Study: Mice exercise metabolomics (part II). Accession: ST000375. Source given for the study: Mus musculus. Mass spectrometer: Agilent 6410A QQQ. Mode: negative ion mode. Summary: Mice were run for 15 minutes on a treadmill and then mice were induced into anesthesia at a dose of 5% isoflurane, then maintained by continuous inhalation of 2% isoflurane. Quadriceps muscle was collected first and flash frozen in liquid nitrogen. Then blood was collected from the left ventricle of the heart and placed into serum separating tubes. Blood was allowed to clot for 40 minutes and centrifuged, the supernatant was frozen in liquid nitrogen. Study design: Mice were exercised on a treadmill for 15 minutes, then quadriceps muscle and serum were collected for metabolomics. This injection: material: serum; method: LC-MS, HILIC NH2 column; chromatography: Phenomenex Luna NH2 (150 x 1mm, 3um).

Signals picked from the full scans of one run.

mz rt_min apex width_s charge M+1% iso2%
329.093 7.28 9.9e2 29 - - -
250.040 7.28 7.8e2 14 - - -
388.820 7.28 7.0e2 68 - - -
331.103 7.32 7.6e2 18 - - -
345.088 7.33 1.1e3 8 - - -
271.158 7.33 8.9e2 18 - - -
211.066 7.33 7.4e2 12 - - -
116.929 7.33 6.8e2 14 - - -
230.986 7.35 1.2e3 14 - - -
336.898 7.35 1.2e3 48 - - -
194.987 7.35 8.8e2 34 - - -
544.967 7.35 8.2e2 104 - - -
234.004 7.35 7.9e2 15 - - -
694.956 7.37 1.0e3 79 - - -
444.976 7.38 8.3e2 24 - - -
430.974 7.38 7.3e2 76 - - -
594.964 7.40 9.3e2 80 - - -
316.065 7.42 8.1e2 40 - - -
171.103 7.42 7.3e2 23 - - -
357.000 7.42 6.9e2 13 - - -
339.036 7.43 1.2e3 10 - - -
314.905 7.45 1.2e3 59 - - -
297.030 7.45 7.9e2 14 - - -
260.920 7.45 6.9e2 32 - - -
174.956 7.45 6.8e2 24 - - -
327.020 7.47 7.2e2 22 - - -
276.936 7.47 6.8e2 12 - - -
744.954 7.48 9.4e2 187 - - -
94.926 7.48 7.9e2 22 - - -
230.989 7.50 1.4e3 15 - - -
330.980 7.50 1.1e3 12 - - -
211.068 7.50 8.3e2 11 - - -
286.105 7.50 7.0e2 15 - - -
288.910 7.52 1.6e3 37 - - -
130.994 7.52 1.6e3 85 - - -
180.991 7.52 1.4e3 47 - - -
280.151 7.52 9.5e2 10 - - -
278.155 7.53 2.1e3 7 - - -
394.976 7.53 9.0e2 55 - - -
288.912 7.55 1.6e3 27 - - -
339.033 7.55 1.3e3 5 - - -
278.152 7.57 2.2e3 11 - - -
262.062 7.57 7.4e2 23 - - -
198.954 7.57 6.9e2 15 - - -
345.091 7.58 1.4e3 65 - - -
136.938 7.58 1.1e3 16 - - -
235.182 7.60 1.4e3 61 - - -
968.007 7.60 1.1e3 8 - - -
336.902 7.60 1.0e3 17 - - -
232.998 7.60 8.1e2 5 - - -
332.914 7.60 7.9e2 16 - - -
92.929 7.62 8.5e2 23 - - -
325.023 7.63 1.3e3 18 - - -
794.951 7.63 7.2e2 107 - - -
271.159 7.65 1.0e3 39 - - -
234.927 7.65 7.6e2 8 - - -
427.262 7.67 1.4e3 10 1 40 -
287.912 7.68 8.1e2 15 - - -
225.082 7.68 7.7e2 41 - - -
705.995 7.68 7.7e2 76 - - -
173.959 7.68 7.0e2 37 - - -
234.923 7.70 1.0e3 39 - - -
116.963 7.70 6.8e2 15 - - -
211.065 7.73 7.0e2 15 - - -
356.993 7.73 6.8e2 39 - - -
423.094 7.75 7.0e2 18 - - -
136.893 7.77 1.0e3 77 - - -
227.206 7.77 1.0e3 9 - - -
330.080 7.77 7.0e2 8 - - -
272.184 7.78 7.4e2 11 - - -
262.061 7.78 7.4e2 9 - - -
176.984 7.80 6.9e2 26 - - -
208.072 7.82 2.0e3 24 - - -
544.966 7.82 1.1e3 115 - - -
284.266 7.82 7.8e2 9 - - -
195.035 7.82 7.6e2 13 - - -
136.935 7.82 6.9e2 23 - - -
162.842 7.83 8.7e2 9 - - -
326.029 7.85 6.8e2 10 - - -
211.064 7.87 9.0e2 10 - - -
288.069 7.87 6.9e2 7 - - -
339.035 7.88 1.2e3 31 - - -
330.976 7.88 1.1e3 28 - - -
141.018 7.90 2.0e3 221 - - -
234.924 7.93 9.4e2 13 - - -
256.238 7.95 1.5e3 22 - - -
199.172 7.95 1.3e3 22 - - -
228.163 7.95 1.0e3 11 - - -
316.063 7.95 9.5e2 20 - - -
332.918 7.95 8.6e2 29 - - -
136.937 7.95 8.2e2 16 - - -
347.091 7.95 7.0e2 17 - - -
230.986 7.97 1.5e3 10 - - -
269.249 7.97 7.4e2 21 - - -
417.070 7.98 1.5e3 10 - - -
234.005 7.98 7.3e2 13 - - -
271.085 8.00 1.1e3 21 - - -
250.043 8.00 8.5e2 29 - - -
334.148 8.00 6.8e2 59 - - -
180.991 8.02 1.3e3 13 - - -
259.921 8.02 9.0e2 11 - - -
325.023 8.03 1.3e3 15 - - -
280.986 8.03 1.2e3 22 - - -
336.901 8.03 1.1e3 22 - - -
327.019 8.03 9.1e2 14 - - -
284.269 8.03 8.9e2 47 - - -
276.051 8.03 8.6e2 32 - - -
329.094 8.05 1.0e3 22 - - -
244.986 8.05 7.8e2 18 - - -
161.842 8.05 7.1e2 39 - - -
494.970 8.07 9.2e2 100 - - -
233.925 8.07 8.7e2 104 - - -
160.843 8.08 1.1e3 42 - - -
194.989 8.08 7.9e2 18 - - -
135.973 8.08 6.8e2 44 - - -
162.840 8.10 1.1e3 41 - - -
380.976 8.10 1.0e3 16 - - -
694.959 8.10 9.3e2 57 - - -
444.977 8.10 7.0e2 24 - - -
287.915 8.12 7.7e2 11 - - -
334.154 8.15 7.3e2 14 - - -
330.083 8.20 1.0e3 31 - - -
211.067 8.20 8.5e2 25 - - -
265.150 8.20 7.4e2 40 - - -
288.070 8.23 1.0e3 5 - - -
417.075 8.25 1.5e3 50 - - -
394.978 8.25 8.0e2 19 - - -
257.927 8.25 7.7e2 16 - - -
287.915 8.25 6.8e2 11 - - -
195.038 8.27 7.6e2 18 - - -
594.969 8.27 7.3e2 12 - - -
233.925 8.28 1.1e3 17 - - -
235.183 8.28 1.1e3 39 - - -
284.270 8.28 9.2e2 19 - - -
444.973 8.30 8.5e2 7 - - -
143.109 8.32 2.1e3 82 - - -
330.919 8.32 2.0e3 11 - - -
968.001 8.32 9.0e2 49 - - -
330.078 8.33 8.5e2 7 - - -
326.034 8.33 6.9e2 14 - - -
208.072 8.37 1.8e3 128 - - -
330.976 8.37 1.1e3 45 - - -
241.217 8.37 8.2e2 12 - - -
341.032 8.37 7.1e2 30 - - -
195.811 8.38 1.9e3 15 - - -
234.927 8.38 8.1e2 10 - - -
344.981 8.38 8.0e2 23 - - -
339.035 8.40 1.3e3 22 - - -
199.805 8.40 1.2e3 25 - - -
313.912 8.40 8.4e2 43 - - -
130.994 8.41 1.4e3 23 - - -
280.984 8.41 1.2e3 77 - - -
326.031 8.41 8.0e2 7 - - -
276.932 8.41 7.3e2 9 - - -
347.094 8.41 7.3e2 14 - - -
297.028 8.41 7.0e2 21 - - -
311.912 8.43 7.6e2 48 - - -
331.100 8.43 7.6e2 14 - - -
251.037 8.43 6.8e2 22 - - -
199.171 8.45 1.3e3 34 - - -
214.147 8.45 8.6e2 12 - - -
331.105 8.45 8.6e2 11 - - -
380.978 8.45 8.0e2 28 - - -
276.051 8.45 7.9e2 17 - - -
394.974 8.46 7.1e2 13 - - -
234.005 8.50 8.0e2 10 - - -
241.220 8.53 7.5e2 9 - - -
357.002 8.53 7.1e2 8 - - -
180.992 8.55 1.5e3 53 - - -
209.936 8.55 1.3e3 25 - - -
287.913 8.55 7.7e2 24 - - -
199.808 8.56 1.4e3 17 - - -
332.918 8.56 1.0e3 41 - - -
336.899 8.56 9.5e2 35 - - -
271.088 8.56 9.4e2 9 - - -
276.054 8.56 9.2e2 10 - - -
259.923 8.56 7.4e2 17 - - -
130.994 8.60 1.4e3 115 - - -
316.065 8.61 9.5e2 26 - - -
329.094 8.61 9.0e2 53 - - -
248.046 8.65 2.1e3 32 - - -
176.047 8.65 2.1e3 48 - - -
297.032 8.65 6.9e2 16 - - -
257.928 8.65 6.8e2 11 - - -
326.029 8.66 7.5e2 10 - - -
430.979 8.66 7.2e2 8 - - -
444.981 8.68 8.6e2 35 - - -
211.065 8.68 8.2e2 15 - - -
195.035 8.70 1.1e3 26 - - -
284.268 8.70 7.2e2 14 - - -
327.022 8.70 7.0e2 8 - - -
250.043 8.75 1.1e3 37 - - -
257.924 8.75 8.6e2 9 - - -
256.237 8.76 1.7e3 72 - - -
276.050 8.76 9.4e2 8 - - -
347.088 8.76 7.8e2 8 - - -
339.033 8.78 1.3e3 10 - - -
209.068 8.78 1.0e3 36 - - -
880.023 8.78 7.6e2 43 - - -
288.069 8.78 7.3e2 32 - - -
209.935 8.80 1.6e3 22 - - -
208.075 8.80 1.3e3 14 - - -
380.977 8.80 9.7e2 50 - - -
115.078 8.81 1.8e3 59 - - -
314.905 8.81 1.0e3 10 - - -
199.169 8.81 8.0e2 8 - - -
334.150 8.85 1.0e3 70 - - -
199.805 8.86 1.5e3 37 - - -
233.926 8.86 1.0e3 35 - - -
92.930 8.86 8.7e2 13 - - -
194.988 8.88 8.5e2 49 - - -
193.055 8.93 2.3e3 81 - - -
494.967 8.95 7.0e2 17 - - -
225.082 8.95 6.8e2 8 - - -
284.266 8.96 7.0e2 11 - - -
276.050 8.98 9.7e2 5 - - -
331.918 9.00 7.0e2 20 - - -
389.020 9.01 8.4e2 19 - - -
234.006 9.01 7.2e2 21 - - -
144.067 9.01 6.9e2 33 - - -
271.159 9.03 1.4e3 57 - - -
234.924 9.03 1.1e3 45 - - -
154.948 9.05 2.1e3 82 - - -
194.908 9.05 1.4e3 85 - - -
339.036 9.06 1.4e3 36 - - -
173.959 9.06 9.9e2 25 - - -
356.995 9.06 8.7e2 101 - - -
330.975 9.11 9.6e2 15 - - -
195.036 9.11 8.5e2 8 - - -
394.979 9.11 7.6e2 11 - - -
176.047 9.13 1.8e3 84 - - -
162.843 9.13 1.3e3 6 - - -
176.984 9.13 7.8e2 20 - - -
250.045 9.15 9.6e2 26 - - -
347.096 9.15 8.0e2 15 - - -
284.268 9.16 8.1e2 32 - - -
233.925 9.20 1.1e3 15 - - -
211.934 9.20 7.0e2 26 - - -
794.950 9.21 7.1e2 68 - - -
326.031 9.23 9.6e2 63 - - -
241.217 9.23 9.3e2 74 - - -
352.857 9.23 7.7e2 15 - - -
115.039 9.23 6.8e2 7 - - -
234.924 9.25 9.4e2 9 - - -
174.956 9.25 7.3e2 66 - - -
115.078 9.28 2.1e3 69 - - -
230.987 9.28 1.4e3 67 - - -
199.172 9.28 1.0e3 44 - - -
280.987 9.28 9.1e2 11 - - -
365.029 9.28 8.4e2 7 - - -
233.927 9.30 1.0e3 10 - - -
327.021 9.30 9.2e2 18 - - -
271.088 9.31 1.1e3 67 - - -
235.183 9.33 1.1e3 70 - - -
262.061 9.35 7.4e2 9 - - -
444.976 9.36 9.7e2 11 - - -
332.917 9.38 1.6e3 23 - - -
313.910 9.38 8.2e2 35 - - -
336.900 9.40 1.4e3 100 - - -
288.069 9.40 1.1e3 32 - - -
347.091 9.40 8.6e2 12 - - -
250.984 9.40 8.1e2 20 - - -
330.082 9.41 1.3e3 54 - - -
347.087 9.41 1.2e3 8 - - -
316.066 9.41 1.1e3 66 - - -
250.042 9.41 1.0e3 48 - - -
276.932 9.41 8.9e2 12 - - -
417.074 9.43 1.3e3 40 - - -
136.892 9.43 1.2e3 10 - - -
311.913 9.43 9.7e2 28 - - -
331.919 9.43 8.7e2 18 - - -
257.926 9.45 1.0e3 48 - - -
259.923 9.45 9.5e2 16 - - -
177.038 9.45 8.0e2 12 - - -
172.831 9.45 6.9e2 21 - - -
329.095 9.46 1.1e3 19 - - -
332.084 9.46 6.8e2 10 - - -
271.159 9.48 1.5e3 28 - - -
314.909 9.48 1.5e3 10 - - -
159.846 9.48 9.3e2 15 - - -
297.029 9.48 8.1e2 16 - - -
968.004 9.48 7.8e2 23 - - -
161.843 9.48 7.8e2 28 - - -
365.032 9.50 1.1e3 36 - - -
136.935 9.50 7.8e2 29 - - -
494.972 9.50 7.5e2 18 - - -
334.152 9.51 1.2e3 8 - - -
388.133 9.51 7.4e2 43 - - -
325.022 9.55 1.8e3 80 - - -
327.022 9.55 8.7e2 11 - - -
209.067 9.55 7.2e2 11 - - -
209.936 9.58 1.6e3 43 - - -
276.049 9.58 1.2e3 10 - - -
121.031 9.58 1.1e3 73 - - -
195.037 9.58 8.4e2 6 - - -
284.269 9.58 8.0e2 24 - - -
380.975 9.58 7.3e2 49 - - -
339.037 9.60 1.4e3 13 - - -
330.975 9.60 9.9e2 28 - - -
288.067 9.60 7.7e2 6 - - -
143.109 9.61 2.0e3 149 - - -
193.055 9.61 2.0e3 124 - - -
227.203 9.61 1.4e3 95 - - -
164.836 9.63 7.1e2 10 - - -
230.988 9.65 1.2e3 60 - - -
276.053 9.68 1.1e3 8 - - -
211.932 9.68 8.4e2 20 - - -
248.047 9.71 2.0e3 5 - - -
334.147 9.71 9.4e2 18 - - -
170.834 9.71 7.1e2 16 - - -
417.073 9.73 1.4e3 20 - - -
234.923 9.73 1.2e3 26 - - -
199.171 9.73 1.0e3 30 - - -
276.056 9.76 9.2e2 13 - - -
129.093 9.78 1.2e3 126 - - -
136.892 9.80 1.2e3 49 - - -
209.065 9.80 7.7e2 17 - - -
347.092 9.83 1.1e3 60 - - -
194.907 9.85 1.5e3 55 - - -
256.237 9.85 1.4e3 80 - - -
334.152 9.85 1.1e3 18 - - -
280.985 9.85 9.7e2 28 - - -
594.962 9.85 8.4e2 57 - - -
705.992 9.85 8.3e2 58 - - -
233.926 9.86 1.3e3 39 - - -
256.239 9.86 1.2e3 11 - - -
135.972 9.86 7.9e2 122 - - -
380.981 9.86 7.1e2 9 - - -
259.921 9.88 6.9e2 27 - - -
316.064 9.91 1.1e3 72 - - -
136.938 9.91 9.4e2 20 - - -
326.027 9.95 7.6e2 8 - - -
327.018 9.96 1.1e3 17 - - -
177.040 9.96 7.7e2 18 - - -
174.958 9.96 6.8e2 6 - - -
134.894 9.98 2.1e3 12 - - -
174.954 9.98 7.4e2 21 - - -
331.107 10.00 1.2e3 13 - - -
364.891 10.00 6.9e2 36 - - -
330.920 10.03 1.7e3 54 - - -
276.052 10.03 1.2e3 26 - - -
227.201 10.05 1.1e3 28 - - -
195.034 10.05 9.7e2 59 - - -
544.969 10.05 8.0e2 22 - - -
257.926 10.06 7.2e2 29 - - -
211.931 10.06 6.9e2 12 - - -
92.929 10.08 8.2e2 28 - - -
136.934 10.08 7.2e2 6 - - -
164.837 10.10 7.7e2 31 - - -
234.922 10.11 1.4e3 15 - - -
341.034 10.11 7.1e2 19 - - -
180.992 10.13 1.2e3 58 - - -
284.266 10.13 7.7e2 15 - - -
339.035 10.15 1.6e3 101 - - -
997.014 10.15 1.1e3 149 - - -
312.909 10.16 1.6e3 114 - - -
250.044 10.16 9.0e2 12 - - -
208.074 10.18 1.2e3 10 - - -
250.981 10.18 9.1e2 33 - - -
271.085 10.18 7.5e2 13 - - -
214.914 10.18 7.2e2 16 - - -
326.026 10.18 6.8e2 6 - - -
329.093 10.20 1.0e3 30 - - -
250.040 10.21 1.1e3 12 - - -
199.169 10.21 9.5e2 23 - - -
209.065 10.21 7.5e2 24 - - -
211.066 10.21 7.0e2 18 - - -
276.051 10.23 1.3e3 28 - - -
234.925 10.23 1.2e3 17 - - -
211.934 10.23 7.1e2 16 - - -
325.020 10.25 2.2e3 66 - - -
172.830 10.26 7.6e2 8 - - -
262.061 10.26 7.6e2 46 - - -
271.160 10.28 1.0e3 39 - - -
330.974 10.28 8.1e2 21 - - -
331.103 10.30 1.3e3 75 - - -
326.033 10.31 8.9e2 14 - - -
345.090 10.33 1.9e3 156 - - -
444.976 10.33 7.5e2 52 - - -
317.094 10.36 7.6e2 26 - - -
168.839 10.38 8.5e2 23 - - -
241.220 10.38 6.9e2 8 - - -
116.965 10.41 8.3e2 25 - - -
172.833 10.43 9.4e2 62 - - -
195.037 10.43 7.4e2 15 - - -
128.035 10.46 7.6e2 33 - - -
326.029 10.48 7.5e2 55 - - -
280.983 10.50 9.1e2 41 - - -
94.927 10.50 8.5e2 13 - - -
250.043 10.50 7.9e2 7 - - -
174.954 10.51 9.3e2 12 - - -
284.269 10.51 8.2e2 35 - - -
341.034 10.51 7.4e2 32 - - -
271.085 10.51 7.4e2 27 - - -
345.093 10.53 1.5e3 10 1 33 -
288.069 10.53 1.0e3 110 - - -
388.132 10.53 7.2e2 35 - - -
159.848 10.53 6.8e2 9 - - -
330.975 10.55 1.1e3 31 - - -
417.073 10.55 1.0e3 67 - - -
